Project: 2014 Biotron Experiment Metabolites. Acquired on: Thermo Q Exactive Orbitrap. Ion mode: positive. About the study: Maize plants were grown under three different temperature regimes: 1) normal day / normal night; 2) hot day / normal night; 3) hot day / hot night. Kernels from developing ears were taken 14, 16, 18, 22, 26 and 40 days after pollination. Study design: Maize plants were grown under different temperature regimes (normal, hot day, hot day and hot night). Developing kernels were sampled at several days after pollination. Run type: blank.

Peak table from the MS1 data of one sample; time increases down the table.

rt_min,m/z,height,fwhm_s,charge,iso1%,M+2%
1.18,342.7231,9.3e4,2,-,-,-
1.18,148.0971,7.8e4,3,-,-,-
1.18,362.3261,6.9e4,1,-,-,-
1.18,314.2129,6.8e4,1,-,-,-
1.18,246.0974,6.6e4,3,-,-,-
1.18,116.0823,2.1e5,3,-,-,-
1.18,184.1085,1.6e5,3,-,-,-
1.18,348.0705,1.3e5,2,-,-,-
1.18,307.2049,1.3e5,3,-,-,-
1.18,273.6550,1.2e5,3,-,-,-
1.18,261.1083,1.2e5,3,-,-,-
1.18,189.0872,1.1e5,2,-,-,-
1.18,141.1389,1.1e5,9,-,-,-
1.18,319.0618,1.0e5,3,-,-,-
1.18,97.5345,9.6e4,2,-,-,-
1.18,115.0871,8.2e4,5,-,-,-
1.18,118.1231,7.3e4,2,-,-,-
1.18,252.0199,7.2e4,4,-,-,-
1.18,649.2184,6.7e4,3,-,-,-
1.18,175.1078,6.4e4,1,-,-,-
1.18,100.0876,5.7e4,3,-,-,-
1.18,301.6701,5.5e4,2,-,-,-
1.19,152.0571,2.0e5,3,-,-,-
1.19,115.0395,1.1e5,13,-,-,-
1.19,110.0970,1.1e5,4,-,-,-
1.19,146.0815,1.0e5,5,-,-,-
1.19,236.1494,9.7e4,3,-,-,-
1.19,101.6001,9.7e4,3,-,-,-
1.19,140.0344,9.5e4,6,-,-,-
1.19,127.0505,9.4e4,5,-,-,-
1.19,134.0815,9.3e4,2,-,-,-
1.19,275.1240,9.0e4,3,-,-,-
1.19,311.0646,8.9e4,2,-,-,-
1.19,188.0004,8.1e4,3,-,-,-
1.19,126.0667,8.1e4,5,-,-,-
1.19,182.0288,7.2e4,2,-,-,-
1.19,293.1344,6.4e4,2,-,-,-
1.19,192.0981,6.2e4,2,-,-,-
1.19,359.7078,5.9e4,1,-,-,-
1.20,178.0460,1.7e5,5,-,-,-
1.20,102.1284,1.5e5,7,-,-,-
1.20,186.9929,1.5e5,5,-,-,-
1.20,94.0659,1.2e5,4,-,-,-
1.20,262.1037,1.1e5,4,-,-,-
1.20,214.0038,1.1e5,5,-,-,-
1.20,242.0226,1.0e5,4,-,-,-
1.20,243.0063,9.0e4,5,-,-,-
1.20,378.0967,8.9e4,4,-,-,-
1.20,183.0246,8.3e4,4,-,-,-
1.20,233.0235,8.0e4,2,-,-,-
1.20,125.0827,7.5e4,3,-,-,-
1.20,170.0816,1.4e5,7,-,-,-
1.20,137.0460,1.2e5,4,-,-,-
1.20,230.1028,1.0e5,5,-,-,-
1.20,241.9987,9.7e4,5,-,-,-
1.20,127.9797,9.3e4,2,-,-,-
1.20,132.0659,6.2e4,13,-,-,-
1.21,203.0916,2.1e5,5,-,-,-
1.21,228.0195,1.7e5,5,-,-,-
1.21,276.1193,1.6e5,6,-,-,-
1.21,671.5366,8.9e4,3,-,-,-
1.21,143.0818,7.8e4,3,-,-,-
1.21,217.1185,6.2e4,3,-,-,-
1.21,130.0502,1.4e5,4,-,-,-
1.21,188.0922,1.3e5,8,-,-,-
1.21,131.0818,1.1e5,4,-,-,-
1.21,241.4782,1.1e5,3,-,-,-
1.21,88.0401,7.5e4,9,-,-,-
1.22,244.2023,1.5e5,4,-,-,-
1.22,200.0925,8.2e4,4,-,-,-
1.22,123.5325,7.7e4,3,-,-,-
1.22,248.1127,7.1e4,4,-,-,-
1.22,225.0732,6.3e4,3,-,-,-
1.22,287.9805,1.8e5,5,-,-,-
1.22,175.0968,1.6e5,6,-,-,-
1.22,233.0997,1.5e5,4,-,-,-
1.22,157.0212,1.4e5,5,-,-,-
1.22,435.1181,1.3e5,4,-,-,-
1.22,187.1267,1.2e5,3,-,-,-
1.22,100.0400,1.0e5,4,-,-,-
1.22,329.0067,9.2e4,3,-,-,-
1.23,196.1321,1.9e5,6,-,-,-
1.23,202.1077,1.4e5,6,-,-,-
1.23,143.0343,1.4e5,10,-,-,-
1.23,177.5345,1.4e5,4,-,-,-
1.23,140.1074,1.3e5,7,-,-,-
1.23,145.0864,1.3e5,7,-,-,-
1.23,111.0921,1.2e5,6,-,-,-
1.23,110.0604,1.2e5,5,-,-,-
1.23,107.0710,1.1e5,8,-,-,-
1.23,124.1124,9.6e4,6,-,-,-
1.23,226.1048,9.3e4,4,-,-,-
1.23,141.0549,9.2e4,13,-,-,-
1.23,154.0502,8.8e4,10,-,-,-
1.23,171.0062,8.6e4,5,-,-,-
1.23,182.0146,7.5e4,4,-,-,-
1.24,328.2325,2.2e5,5,-,-,-
1.24,129.0913,1.7e5,11,-,-,-
1.24,204.1234,1.4e5,11,-,-,-
1.24,183.0250,1.1e5,2,-,-,-
